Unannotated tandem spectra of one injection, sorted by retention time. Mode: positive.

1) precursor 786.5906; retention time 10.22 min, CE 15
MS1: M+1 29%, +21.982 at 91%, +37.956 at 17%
184.073,10000
786.588,1669
185.077,1381
86.097,1114
125.000,973
60.081,244
186.078,221
780.556,211
104.107,210
784.564,144
737.444,117
166.060,113
670.449,109
598.488,103

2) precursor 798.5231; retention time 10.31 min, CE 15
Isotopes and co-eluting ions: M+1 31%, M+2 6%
798.524,10000
738.451,8063
739.453,4502
796.520,1221
737.447,1125
184.074,868
740.453,642
740.440,561
86.095,457
737.459,426
614.461,398
162.955,343
740.465,295
576.499,271

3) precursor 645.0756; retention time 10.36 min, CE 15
617.718,10000
618.942,9756
617.379,8701
623.050,5854
643.363,5854
210.824,5283
623.709,5283
628.300,4878
552.171,4634
559.308,4553
89.060,3628
432.102,3171
523.366,3171
376.777,2927

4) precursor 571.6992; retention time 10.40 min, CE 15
421.240,10000
544.338,8994
515.303,8364
535.728,5786
525.282,4968
377.214,4731
569.305,4653
457.306,4214
553.361,4087
133.086,3647
333.191,3647
507.276,3459
431.031,3396
310.069,3271

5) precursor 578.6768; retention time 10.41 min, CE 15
578.679,10000
558.677,5337
559.349,3696
559.015,3267
506.326,2244
138.865,1782
191.137,1519
184.076,1490
506.249,1486
228.827,1387
534.378,1353
184.071,1348
69.069,1320
426.226,1320

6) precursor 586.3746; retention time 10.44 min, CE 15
544.418,10000
472.113,6250
586.381,5566
463.247,5454
255.090,5000
545.280,3977
569.286,3069
318.850,2954
91.056,2615
174.091,2386
503.301,2386
476.795,2273
378.338,2159
514.172,1932

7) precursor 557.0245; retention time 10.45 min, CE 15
503.214,10000
523.740,8872
283.265,7583
479.732,6289
439.800,5161
498.269,5161
481.658,5000
431.067,4839
390.860,4517
499.354,4194
233.013,3872
534.560,3872
170.906,3547
284.263,3547

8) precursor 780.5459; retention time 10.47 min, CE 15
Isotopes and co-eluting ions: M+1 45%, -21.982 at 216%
780.547,10000
597.482,5259
721.471,3057
598.484,2172
722.477,1968
575.500,1699
184.073,1130
146.982,936
576.501,569
599.490,315
723.474,243
599.479,239
465.236,228
723.492,170

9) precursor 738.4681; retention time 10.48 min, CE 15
738.467,10000
702.931,253
184.071,232
599.505,205
600.503,187
599.493,183
703.948,179
133.101,170
703.417,153
663.451,151
313.272,135
685.871,131
734.746,121
703.437,105

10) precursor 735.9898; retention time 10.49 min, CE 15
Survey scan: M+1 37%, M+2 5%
702.430,10000
702.930,9922
694.445,8984
703.433,5820
694.934,4692
694.955,3840
605.398,3330
377.212,2360
613.453,2166
577.759,2101
735.986,2054
184.076,1844
734.463,1777
441.313,1681

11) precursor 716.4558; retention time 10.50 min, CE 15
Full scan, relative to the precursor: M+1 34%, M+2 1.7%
716.455,10000
673.438,429
576.509,219
639.717,190
184.071,169
672.927,151
609.250,142
456.941,130
305.138,116
711.551,116
105.066,103
567.583,100
539.868,96
410.289,94

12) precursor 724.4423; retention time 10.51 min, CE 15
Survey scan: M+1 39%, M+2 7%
724.452,10000
724.433,8625
694.435,2308
317.208,2041
694.935,2008
513.401,1940
599.495,1582
599.344,1405
679.733,1405
392.225,1371
412.508,1338
604.344,1338
477.789,1271
672.922,1271

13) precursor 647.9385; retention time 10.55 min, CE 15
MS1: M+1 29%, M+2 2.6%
614.376,10000
606.390,8615
607.883,7407
610.726,6667
144.077,6484
124.999,6114
643.246,6023
632.143,5650
640.084,5484
510.707,5094
545.049,4353
221.861,4259
563.353,4168
278.106,3889

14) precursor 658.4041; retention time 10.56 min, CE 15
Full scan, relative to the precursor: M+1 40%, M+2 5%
658.401,10000
451.933,3562
215.142,1497
577.152,1393
473.363,1342
184.071,1213
271.026,1110
137.107,1032
160.925,1032
543.815,980
641.916,980
421.018,955
628.393,955
243.119,876

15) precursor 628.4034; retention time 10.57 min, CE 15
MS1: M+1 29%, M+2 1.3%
628.406,10000
626.840,829
218.068,535
365.389,461
76.889,441
89.063,430
546.258,430
463.204,409
381.761,388
560.170,378
287.152,367
606.486,357
620.717,346
91.052,336

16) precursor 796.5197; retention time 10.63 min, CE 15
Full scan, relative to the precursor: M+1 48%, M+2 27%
796.519,10000
737.446,4600
184.073,2223
738.447,2096
739.448,771
738.434,720
575.489,423
613.442,397
739.464,359
614.459,314
575.503,269
764.527,258
705.425,238
576.500,235

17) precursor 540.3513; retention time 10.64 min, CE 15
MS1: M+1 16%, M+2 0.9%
540.348,10000
497.070,4207
410.110,3447
529.940,2922
508.223,2805
492.743,2336
437.196,1986
212.141,1812
239.128,1753
378.214,1694
395.317,1694
421.240,1694
428.163,1694
198.141,1636

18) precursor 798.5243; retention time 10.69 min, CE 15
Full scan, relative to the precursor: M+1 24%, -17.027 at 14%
798.521,10000
184.074,5664
739.462,2485
738.447,2185
86.097,2163
185.070,1962
576.494,1796
670.890,1759
738.465,1582
482.245,1484
162.955,1428
597.478,1191
739.426,1190
796.530,1155

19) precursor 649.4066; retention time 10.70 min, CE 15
649.406,10000
116.086,6000
614.435,5367
613.581,4580
630.438,3867
103.052,3475
430.083,3157
548.267,3157
191.177,2995
165.050,2932
312.297,2921
354.689,2921
636.862,2921
471.507,2843

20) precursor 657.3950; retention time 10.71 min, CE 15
619.487,10000
652.166,9338
213.109,5558
473.284,4892
521.722,4669
584.683,4446
599.274,4335
625.463,4000
631.382,4000
627.394,3888
213.161,3667
594.108,2890
556.293,2779
319.223,2667

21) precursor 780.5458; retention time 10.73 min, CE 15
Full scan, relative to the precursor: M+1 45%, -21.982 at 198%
780.545,10000
597.482,4773
721.474,3352
598.484,2131
575.501,1852
184.074,1588
722.477,995
146.981,878
723.472,510
599.494,443
576.501,400
577.504,233
722.936,182
86.096,180

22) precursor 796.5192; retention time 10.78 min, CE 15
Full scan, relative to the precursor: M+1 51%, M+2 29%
796.521,10000
737.447,3977
184.076,2128
184.071,1991
738.459,1589
739.448,976
125.000,704
673.518,669
185.075,662
545.816,500
740.453,487
739.464,406
621.929,338
168.815,319

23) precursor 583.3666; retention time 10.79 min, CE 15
485.340,10000
514.272,5611
334.298,5086
439.337,5086
275.122,4911
462.320,4911
299.134,4561
568.484,4561
549.231,4211
543.062,4033
109.063,3858
543.248,3858
376.316,2806
119.905,2631

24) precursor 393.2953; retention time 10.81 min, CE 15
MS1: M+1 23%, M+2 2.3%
393.299,10000
393.291,7646
106.057,826
150.924,794
309.256,794
281.175,782
287.893,646
311.957,572
203.820,540
103.119,529
160.866,518
319.254,518
126.990,508
51.023,497

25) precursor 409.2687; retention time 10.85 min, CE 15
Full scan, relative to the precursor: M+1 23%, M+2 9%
318.160,10000
210.144,8203
201.162,6411
393.269,6411
397.422,5898
186.107,5640
211.140,5640
301.135,5127
311.131,4614
210.206,4358
187.155,3845

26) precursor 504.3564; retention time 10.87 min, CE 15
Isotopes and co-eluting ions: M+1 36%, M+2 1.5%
347.176,10000
291.110,3645
235.051,3613
348.180,2742
291.117,2043
403.242,2013
236.052,1738
404.239,1326
403.230,1306
459.302,1208
349.182,933
159.180,848
292.117,737
144.950,638

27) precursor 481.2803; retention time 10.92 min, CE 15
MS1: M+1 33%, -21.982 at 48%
423.320,10000
409.195,8901
311.052,7651
165.051,7339
218.811,6401
424.517,5933
254.133,4839
427.176,3904
185.872,3279
311.077,2810
347.067,2810
424.325,2343
416.800,2186

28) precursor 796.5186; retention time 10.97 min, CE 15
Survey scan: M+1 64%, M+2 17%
796.517,10000
184.073,5498
737.445,2141
614.480,1552
738.446,1056
744.458,1056
185.076,1012
673.519,992
361.031,891
736.449,891
773.457,880
774.144,858
739.462,814
86.099,748

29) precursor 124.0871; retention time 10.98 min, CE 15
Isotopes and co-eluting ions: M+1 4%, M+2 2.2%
109.076,10000
80.051,8999
76.723,7500

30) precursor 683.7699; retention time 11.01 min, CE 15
613.515,10000
317.210,9224
661.390,8472
89.059,6655
133.087,6636
144.078,5903
377.214,5767
663.138,5449
677.291,4910
353.287,4685
543.822,4639
419.232,4595
333.188,4404
289.801,4143

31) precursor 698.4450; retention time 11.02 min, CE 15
676.077,10000
676.734,7321
89.060,7104
670.736,6949
671.413,6570
660.312,6275
696.745,6110
659.181,5859
698.438,5328
667.724,5210
641.732,5149
694.054,4675
677.100,4320
671.462,4263

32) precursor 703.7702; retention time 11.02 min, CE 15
184.073,10000
681.717,8872
676.739,7070
703.776,6470
676.391,6069
690.069,5869
612.332,5806
412.903,4937
674.727,4937
676.752,4871
697.816,4736
641.738,4136
676.335,4004
89.059,3982

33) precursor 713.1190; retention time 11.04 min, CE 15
166.089,10000
506.982,7676
685.427,7520
656.737,6743
626.716,5894
686.100,5425
691.100,4807
701.350,4807
218.089,4573
690.413,4419
690.733,4419
645.382,4109
686.416,4109
347.157,3799

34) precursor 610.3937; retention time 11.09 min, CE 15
89.060,10000
377.207,9751
144.078,5771
133.085,3945
289.149,3262
375.198,3076
421.238,2898
583.035,2703
472.328,2671
604.714,2671
576.295,2639
521.550,2515
530.113,2515
590.424,2515

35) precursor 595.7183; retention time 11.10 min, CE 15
89.060,10000
378.221,6807
377.209,6582
177.111,6558
144.077,6372
507.279,6372
573.359,5488
133.085,5347
594.012,5210
80.055,4836
463.243,4790
332.181,4187
413.279,4141
422.240,4045

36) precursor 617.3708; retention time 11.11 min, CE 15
617.373,10000
597.368,8086
597.700,2825
597.382,2727
598.040,2428
89.061,2419
177.113,2157
465.064,1953
582.695,1837
419.225,1808
598.707,1808
600.112,1749
56.079,1591
550.337,1458

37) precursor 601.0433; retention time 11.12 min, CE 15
421.249,10000
574.340,9214
435.215,8242
554.570,7266
377.212,7090
457.311,6816
467.811,6470
89.062,6289
571.411,5850
583.048,5581
569.957,5493
573.354,4785
238.042,4607
574.677,4519

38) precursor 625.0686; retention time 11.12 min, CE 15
583.025,10000
604.035,5806
603.362,5625
602.694,5269
308.080,4731
434.343,4375
339.075,4197
311.292,3660
358.272,3660
376.334,3572
115.937,3303
421.239,3303
291.229,3215
349.183,3125

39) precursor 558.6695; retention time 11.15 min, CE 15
558.670,10000
538.669,6846
539.331,4790
539.346,3479
377.216,3066
421.237,2710
333.185,2673
243.121,2639
532.512,2389
198.103,2354
196.004,2318
200.796,2281
472.242,2246
501.349,2140

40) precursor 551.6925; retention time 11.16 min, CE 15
89.061,10000
333.188,9922
441.241,7485
259.927,5464
349.179,5166
535.420,5107
525.287,4990
516.782,4575
524.667,4397
421.242,4277
184.075,3801
526.294,3687
360.999,3684
516.271,3386

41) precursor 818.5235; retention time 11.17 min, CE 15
818.526,10000
775.500,562
783.481,528
184.076,496
498.295,251
752.497,222
775.996,211
813.264,194
717.977,183
776.174,171
565.418,157
721.226,157
784.007,157
600.936,148

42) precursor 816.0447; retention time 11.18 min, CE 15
184.073,10000
782.480,9600
774.502,6665
783.492,6011
775.005,4792
816.042,4788
782.997,4490
782.971,3115
774.992,2366
782.457,1948
783.978,1708
775.505,1562
784.495,1427
780.556,1195

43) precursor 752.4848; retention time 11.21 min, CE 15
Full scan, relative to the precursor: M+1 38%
752.486,10000
752.397,73
752.540,63
752.911,51

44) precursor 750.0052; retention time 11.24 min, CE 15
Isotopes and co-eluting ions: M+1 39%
716.447,10000
708.459,7065
716.943,5859
708.962,5278
717.444,4014
750.012,2971
717.950,1626
166.089,1613
718.449,1327
709.452,983
540.947,972
709.468,961
716.963,953
90.061,892

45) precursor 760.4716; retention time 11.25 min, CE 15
184.073,10000
760.468,4866
185.075,1578
694.433,1057
622.487,983
125.000,872
621.485,704
616.410,510
599.494,492
675.299,482
673.958,473
708.465,445
627.624,427
695.452,417

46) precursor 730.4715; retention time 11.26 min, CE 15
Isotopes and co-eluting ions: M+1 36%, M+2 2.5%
730.466,10000
730.482,7318
184.073,5468
664.428,4440
664.935,4171
670.749,2867
665.435,2347
695.924,2124
664.447,2054
687.442,1810
683.216,1788
495.325,1751
713.236,1751
525.163,1639

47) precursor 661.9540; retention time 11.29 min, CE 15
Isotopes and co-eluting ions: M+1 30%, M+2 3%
661.953,10000
89.059,7046
377.210,6235
144.076,6191
653.945,5176
628.900,4294
620.410,3525
469.386,3494
455.335,3232
421.235,3096
654.439,2644
628.388,2622
632.936,2328
604.344,2260

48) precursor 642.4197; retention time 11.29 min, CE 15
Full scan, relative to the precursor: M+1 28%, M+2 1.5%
642.419,10000

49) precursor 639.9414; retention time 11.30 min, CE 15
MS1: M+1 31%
377.212,10000
177.112,6279
133.085,5679
639.933,5566
631.930,5332
606.377,4839
89.060,4775
598.897,4414
606.888,3662
632.954,3499
333.186,2878
613.329,2878
637.362,2517
632.422,2388

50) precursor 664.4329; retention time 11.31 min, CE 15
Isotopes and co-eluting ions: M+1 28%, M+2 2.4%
664.433,10000
446.278,867
470.246,852
598.384,852
649.842,852
633.446,764
369.347,713
607.385,705
283.263,690
252.714,676
263.201,558
646.380,558
384.144,543
117.092,529

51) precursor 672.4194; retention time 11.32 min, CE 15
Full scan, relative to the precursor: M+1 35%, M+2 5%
672.417,10000
567.683,8414
642.416,6216
637.392,4699
489.005,4625
655.208,3564
489.363,3184
160.122,2275
636.423,2275
447.759,2199
387.396,2123
533.594,2047
135.117,1895
215.087,1895

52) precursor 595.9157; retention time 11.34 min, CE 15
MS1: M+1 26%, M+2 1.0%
595.921,10000
421.240,9746
587.909,8711
177.112,7075
415.715,7075
560.726,6470
248.049,5864
485.341,5864
483.962,5781
133.086,5767
477.494,5693
107.136,5605
587.408,5469
232.133,5435

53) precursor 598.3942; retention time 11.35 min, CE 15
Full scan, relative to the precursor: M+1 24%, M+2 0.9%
598.394,10000
271.157,171
351.034,163
518.932,141
567.476,135
580.162,116
557.386,110
519.708,101
588.379,101
593.009,101
102.061,99
463.157,90
483.838,90
546.011,90

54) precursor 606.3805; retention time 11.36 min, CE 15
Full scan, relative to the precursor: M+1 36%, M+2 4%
606.378,10000
457.923,1278
595.359,1147
184.074,814
550.248,799
576.388,784
236.786,770
604.865,596
589.440,523
281.053,494
587.758,479
266.994,436
293.329,378
464.263,378

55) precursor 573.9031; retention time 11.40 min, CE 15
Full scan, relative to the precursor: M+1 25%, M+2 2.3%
264.268,10000
532.854,8462
333.207,6001
438.785,5537
533.858,5386
565.387,4614
409.237,4460
95.084,3384
487.239,3076
264.900,2922
122.926,2769
206.011,2769
59.909,2153
516.253,2153

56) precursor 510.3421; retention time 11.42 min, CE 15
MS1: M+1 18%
510.340,10000
510.350,8267
119.088,1478
441.679,1092
354.931,1042
354.896,975
253.895,907
175.931,891
176.127,873
245.307,873
231.854,806
508.733,806
264.078,739
505.972,739

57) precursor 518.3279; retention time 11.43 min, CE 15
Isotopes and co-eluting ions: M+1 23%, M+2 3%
363.171,10000
251.044,8032
161.094,7949
450.229,7690
281.937,7437
307.063,6924
412.146,6924
328.293,6665
445.815,6411
364.174,6152
375.857,6152
398.400,6152
251.054,5054
152.121,4871

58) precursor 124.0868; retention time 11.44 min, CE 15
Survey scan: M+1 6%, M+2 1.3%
124.087,10000
109.881,8654

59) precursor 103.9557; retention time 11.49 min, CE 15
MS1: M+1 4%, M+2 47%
94.506,10000
73.732,8701
101.756,8584
53.953,7827
71.051,7393

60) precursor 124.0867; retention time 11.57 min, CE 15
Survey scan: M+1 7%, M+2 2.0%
124.090,10000
83.061,5068
101.058,4929
116.844,3191
87.879,2642
72.980,2253
124.083,1548

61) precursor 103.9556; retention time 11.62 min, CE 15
65.991,10000
57.031,9473
58.049,8423
77.087,6772
58.889,5801
61.922,5000
59.927,4473
62.969,4390
53.919,3948
69.990,3948

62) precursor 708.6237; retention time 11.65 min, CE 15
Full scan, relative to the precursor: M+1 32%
495.265,10000
551.323,6816
439.203,5757
607.386,5742
663.445,4990
369.349,4673
664.453,2952
383.146,1553
343.223,1287
342.244,1235
249.734,1124
608.398,1061
496.267,922
552.331,919

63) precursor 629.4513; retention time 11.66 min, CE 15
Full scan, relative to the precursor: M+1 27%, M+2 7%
403.100,10000
445.265,7026
629.451,6079
587.836,5947
523.817,5000
329.183,4460
400.225,4055
473.226,3784
484.957,3784
190.978,3379
317.210,3379
570.286,2974
251.045,2837
485.195,2703

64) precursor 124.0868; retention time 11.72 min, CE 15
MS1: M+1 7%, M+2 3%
124.087,10000
77.911,5908

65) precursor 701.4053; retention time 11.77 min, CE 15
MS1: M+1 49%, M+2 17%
701.403,10000
184.073,856
607.380,453
471.016,438
523.717,399
670.945,399
609.865,340
499.523,315
495.259,291
546.039,285
448.098,266
384.408,251
495.270,247
573.317,246

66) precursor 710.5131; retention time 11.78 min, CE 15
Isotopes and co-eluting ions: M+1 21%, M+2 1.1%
496.265,10000
664.455,7563
552.328,6299
495.264,5337
440.206,4822
608.389,4226
609.395,2651
665.462,2046
384.142,1949
439.203,1941
665.448,1581
551.327,1539
497.274,1461
553.333,1346

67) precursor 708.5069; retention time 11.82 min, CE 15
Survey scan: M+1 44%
495.262,10000
663.448,7480
551.325,5830
607.387,4736
439.200,4243
664.453,4204
496.267,2581
383.140,2151
552.328,2063
608.387,1575
440.205,1403
327.077,1184
708.509,1002
665.459,797

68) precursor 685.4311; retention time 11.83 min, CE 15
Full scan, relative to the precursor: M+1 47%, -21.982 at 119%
685.431,10000
317.210,945
339.294,220
320.852,182
576.384,182
593.430,179
175.145,176
109.099,162
252.216,162
373.148,162
424.402,162
671.622,162
682.124,158
69.069,141

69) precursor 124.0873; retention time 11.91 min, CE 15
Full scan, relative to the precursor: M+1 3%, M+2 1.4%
124.087,10000
59.057,9131
118.031,2500

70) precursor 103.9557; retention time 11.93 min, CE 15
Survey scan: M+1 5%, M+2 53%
93.059,10000

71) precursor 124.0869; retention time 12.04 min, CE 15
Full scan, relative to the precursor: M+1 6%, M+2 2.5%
77.956,10000
124.088,9614
83.059,4744
58.970,2435

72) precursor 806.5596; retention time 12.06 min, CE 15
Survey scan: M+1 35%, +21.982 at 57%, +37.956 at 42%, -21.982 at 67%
184.074,10000
806.555,3118
806.570,1262
185.070,511
185.078,510
601.517,428
124.999,415
86.096,373
669.363,321
623.490,319
60.083,316
601.528,313
104.109,289
429.035,279

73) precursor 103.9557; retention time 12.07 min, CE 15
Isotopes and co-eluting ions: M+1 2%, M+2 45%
96.415,10000
87.091,3416

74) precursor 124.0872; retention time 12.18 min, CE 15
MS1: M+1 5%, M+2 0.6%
124.085,10000
124.089,5127
104.043,3994
108.076,3281
107.061,2996

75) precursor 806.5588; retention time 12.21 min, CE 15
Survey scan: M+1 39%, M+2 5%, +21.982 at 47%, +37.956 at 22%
184.074,10000
806.552,2462
806.566,1445
560.968,977
185.076,797
125.000,748
86.097,740
186.076,537
787.636,423
722.975,415
623.496,405
491.251,350
104.107,342
335.120,342

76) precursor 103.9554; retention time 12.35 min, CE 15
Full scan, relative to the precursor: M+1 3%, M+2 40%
99.083,10000

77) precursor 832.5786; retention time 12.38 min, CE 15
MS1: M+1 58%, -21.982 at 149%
184.073,10000
832.577,8872
649.516,5029
773.501,3857
650.511,1049
124.998,1038
185.076,932
775.520,868
650.527,799
774.515,665
341.301,609
60.081,566
86.095,523
628.532,461

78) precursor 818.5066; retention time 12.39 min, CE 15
184.073,10000
818.501,6538
759.434,3958
86.096,1577
760.438,1124
185.077,1063
724.764,953
632.476,929
124.997,856
637.446,844
759.458,776
635.430,757
759.413,743
810.585,696

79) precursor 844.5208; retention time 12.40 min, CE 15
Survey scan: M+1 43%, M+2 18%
844.518,10000
785.440,6704
786.450,2001
661.468,982
787.450,729
785.470,597
784.427,559
617.445,544
662.487,424
710.007,408
497.296,392
456.674,384
585.651,344
820.576,328

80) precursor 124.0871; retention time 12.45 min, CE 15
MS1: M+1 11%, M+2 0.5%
124.085,10000
84.046,4478
58.383,2239
66.665,2090

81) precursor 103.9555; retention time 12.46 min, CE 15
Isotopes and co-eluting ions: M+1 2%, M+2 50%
75.711,10000

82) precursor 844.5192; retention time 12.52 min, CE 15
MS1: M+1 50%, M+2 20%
844.520,10000
785.452,7754
184.073,1432
661.450,1070
786.453,905
663.502,765
299.185,621
86.098,598
787.445,530
788.465,525
291.910,432
622.708,402
708.187,402
121.101,379

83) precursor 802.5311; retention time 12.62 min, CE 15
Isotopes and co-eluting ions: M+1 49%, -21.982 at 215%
802.530,10000
619.465,9272
743.457,4741
184.072,4224
620.470,3071
744.453,1603
744.470,840
86.096,670
621.489,607
597.489,501
313.273,483
621.470,479
146.982,430
745.458,429

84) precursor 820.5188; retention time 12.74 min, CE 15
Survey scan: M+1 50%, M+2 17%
820.517,10000
184.073,3206
761.453,2908
761.437,1598
760.431,1451
762.437,846
86.096,835
762.449,782
560.503,409
733.436,398
162.957,378
762.468,377
564.353,376
764.442,359

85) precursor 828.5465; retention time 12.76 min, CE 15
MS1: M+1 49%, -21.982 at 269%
828.546,10000
645.481,7930
769.474,4385
646.484,3557
770.472,1571
770.485,936
647.487,784
184.074,682
146.981,678
623.496,493
771.477,471
624.500,406
806.564,275
754.725,172

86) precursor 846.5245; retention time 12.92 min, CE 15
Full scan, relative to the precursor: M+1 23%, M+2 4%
846.524,10000
787.453,3796
786.442,3080
786.461,2787
785.444,1638
844.520,842
662.450,593
778.523,512
788.438,483
844.503,458
662.468,443
789.479,416
86.099,399
790.484,380

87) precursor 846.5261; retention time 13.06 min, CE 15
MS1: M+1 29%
786.450,10000
846.529,8785
787.453,5923
844.523,1975
788.454,1915
184.075,1054
789.479,753
662.447,731
662.475,634
663.462,600
162.955,569
785.441,563
665.499,467
661.459,449

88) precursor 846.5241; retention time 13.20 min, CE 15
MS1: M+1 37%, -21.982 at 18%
786.449,10000
846.525,8568
787.450,4584
785.447,1183
788.445,1078
844.518,848
787.475,744
778.536,688
662.454,644
625.512,593
739.423,546
790.481,522
785.429,513
624.495,512

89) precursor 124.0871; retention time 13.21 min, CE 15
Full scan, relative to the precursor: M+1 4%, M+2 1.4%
124.088,10000
95.058,5239
111.581,4048

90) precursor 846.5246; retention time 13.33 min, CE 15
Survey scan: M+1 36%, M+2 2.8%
846.525,10000
786.445,4660
787.448,4343
786.459,4316
778.525,2042
844.522,1744
785.443,1569
788.459,1290
663.472,1076
595.463,766
779.546,635
787.476,506
662.459,480
779.529,429

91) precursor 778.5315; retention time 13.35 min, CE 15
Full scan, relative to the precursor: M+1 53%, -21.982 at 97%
778.532,10000
184.074,9717
595.466,4822
719.458,4141
596.470,2935
573.485,1837
720.459,1444
146.982,1405
86.097,1077
574.489,775
721.476,571
125.000,535
723.494,521
597.488,507

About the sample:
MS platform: Waters SYNAPT G2-S
